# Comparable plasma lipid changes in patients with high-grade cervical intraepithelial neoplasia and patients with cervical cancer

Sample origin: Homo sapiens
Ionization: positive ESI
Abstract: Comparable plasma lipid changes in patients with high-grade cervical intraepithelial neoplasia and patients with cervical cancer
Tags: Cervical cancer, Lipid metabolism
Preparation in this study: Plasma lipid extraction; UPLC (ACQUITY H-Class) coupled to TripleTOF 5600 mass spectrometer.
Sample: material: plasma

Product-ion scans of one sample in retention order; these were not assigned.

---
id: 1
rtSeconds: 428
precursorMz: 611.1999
mz_array: [109.861, 356.066, 611.201]
intensity_array: [14, 28, 100]

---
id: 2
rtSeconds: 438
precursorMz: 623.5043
mz_array: [59.071, 623.501, 623.508]
intensity_array: [3, 87, 100]

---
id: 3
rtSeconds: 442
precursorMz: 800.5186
mz_array: [104.105, 523.488, 783.508, 800.514, 800.526]
intensity_array: [5, 10, 10, 100, 70]

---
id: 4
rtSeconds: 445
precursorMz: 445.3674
mz_array: [59.062, 319.219, 341.026, 409.332, 428.372, 428.396, 445.370]
intensity_array: [17, 8, 13, 8, 8, 13, 100]

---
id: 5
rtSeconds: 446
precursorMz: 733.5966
mz_array: [675.510, 675.521, 675.528, 675.539, 675.546, 675.557, 675.572, 733.589, 733.597]
intensity_array: [51, 52, 58, 73, 100, 59, 24, 34, 58]

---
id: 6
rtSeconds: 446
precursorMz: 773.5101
mz_array: [756.582, 773.507]
intensity_array: [7, 100]

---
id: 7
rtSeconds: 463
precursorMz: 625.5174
mz_array: [169.154, 521.367, 521.889, 527.459, 623.580, 625.515, 625.522]
intensity_array: [4, 4, 4, 4, 8, 78, 100]

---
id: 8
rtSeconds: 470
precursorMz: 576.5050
mz_array: [190.171, 265.120, 439.160, 456.757, 472.855, 496.409, 516.198, 519.159, 531.419, 532.761, 532.902, 576.502]
intensity_array: [4, 4, 4, 4, 4, 4, 4, 4, 4, 4, 4, 100]

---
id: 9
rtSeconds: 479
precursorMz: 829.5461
mz_array: [199.782, 793.589, 826.965, 829.543, 829.551]
intensity_array: [3, 14, 7, 93, 100]

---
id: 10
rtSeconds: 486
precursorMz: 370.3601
mz_array: [57.034, 59.061, 162.134, 166.162, 173.119, 178.173, 353.217, 370.356, 370.361]
intensity_array: [4, 4, 4, 4, 4, 4, 4, 69, 100]

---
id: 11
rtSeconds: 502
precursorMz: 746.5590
mz_array: [184.080, 355.290, 640.875, 642.679, 645.296, 685.684, 746.555]
intensity_array: [7, 7, 7, 7, 7, 7, 100]

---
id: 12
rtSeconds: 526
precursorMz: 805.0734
mz_array: [184.071, 787.388]
intensity_array: [100, 32]
